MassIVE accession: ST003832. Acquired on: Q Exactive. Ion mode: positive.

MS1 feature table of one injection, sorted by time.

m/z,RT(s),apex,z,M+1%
733.303,335,1.6e5,1,31
184.064,335,1.4e5,-,-
370.233,335,1.3e5,-,-
338.155,335,8.2e4,-,-
166.071,335,7.7e4,-,-
378.114,335,7.7e4,-,-
189.051,335,6.7e4,-,-
145.050,335,6.0e4,-,-
345.172,335,4.7e4,-,-
157.170,335,4.6e4,-,-
471.031,335,4.3e4,-,-
130.159,336,4.4e5,-,-
264.107,336,3.0e5,-,-
740.321,336,1.8e5,-,-
91.107,336,1.5e5,-,-
310.164,336,1.0e5,-,-
153.066,336,7.5e4,-,-
154.098,336,7.2e4,-,-
139.163,336,6.9e4,-,-
93.021,336,6.4e4,-,-
511.028,336,6.0e4,-,-
339.139,336,5.2e4,-,-
305.134,336,5.2e4,-,-
415.211,336,4.9e4,-,-
556.204,338,2.6e5,1,26
268.173,338,1.6e5,-,-
563.221,338,1.6e5,-,-
132.107,338,1.4e5,-,-
211.012,338,1.0e5,-,-
164.067,338,7.9e4,-,-
454.172,338,6.5e4,-,-
175.060,338,6.1e4,-,-
163.133,338,5.0e4,-,-
440.193,338,4.7e4,-,-
394.170,339,2.3e5,-,-
261.155,339,2.0e5,-,-
401.187,339,1.5e5,-,-
132.098,339,1.4e5,-,-
231.124,339,5.5e4,-,-
227.103,339,5.5e4,-,-
132.107,341,1.5e5,-,-
145.061,341,9.9e4,-,-
133.099,341,9.5e4,-,-
377.130,341,9.2e4,-,-
232.101,341,7.6e4,-,-
510.162,341,7.5e4,-,-
325.128,341,7.0e4,-,-
354.139,341,6.8e4,-,-
125.090,341,6.1e4,-,-
134.109,341,5.9e4,-,-
189.196,341,3.8e4,-,-
440.084,342,9.1e4,-,-
289.091,344,4.3e5,1,12
245.065,344,3.0e5,-,-
139.114,344,1.4e5,-,-
132.062,344,9.0e4,-,-
139.076,344,8.3e4,-,-
158.045,344,6.4e4,-,-
237.170,344,6.0e4,-,-
178.071,344,5.2e4,-,-
249.071,344,5.1e4,-,-
359.108,345,9.8e4,-,-
289.122,345,9.7e4,-,-
139.087,345,6.4e4,-,-
728.284,345,5.5e4,-,-
149.071,345,5.2e4,-,-
445.039,345,5.1e4,-,-
214.099,345,4.3e4,-,-
324.092,347,1.0e5,-,-
482.167,347,6.3e4,-,-
174.053,347,5.8e4,-,-
368.099,348,1.5e5,-,-
544.168,348,1.3e5,-,-
206.085,348,8.9e4,-,-
721.267,348,8.6e4,-,-
573.166,348,7.1e4,-,-
161.165,348,5.2e4,-,-
103.955,348,4.3e4,-,-
259.092,350,1.4e5,-,-
114.074,350,7.6e4,-,-
280.102,350,6.2e4,-,-
200.103,350,6.1e4,-,-
147.077,350,6.1e4,-,-
230.066,350,5.7e4,-,-
354.102,350,4.2e4,-,-
274.103,351,2.1e5,-,-
303.130,351,1.7e5,-,-
310.124,351,1.4e5,-,-
175.060,351,6.3e4,-,-
276.090,351,6.2e4,-,-
310.113,351,4.0e4,-,-
168.069,351,3.9e4,-,-
219.098,353,3.4e5,-,-
306.099,353,1.1e5,-,-
331.113,353,7.8e4,-,-
152.071,353,5.9e4,-,-
396.125,353,5.8e4,-,-
218.113,353,5.0e4,-,-
377.145,354,2.6e5,-,-
215.131,354,9.3e4,-,-
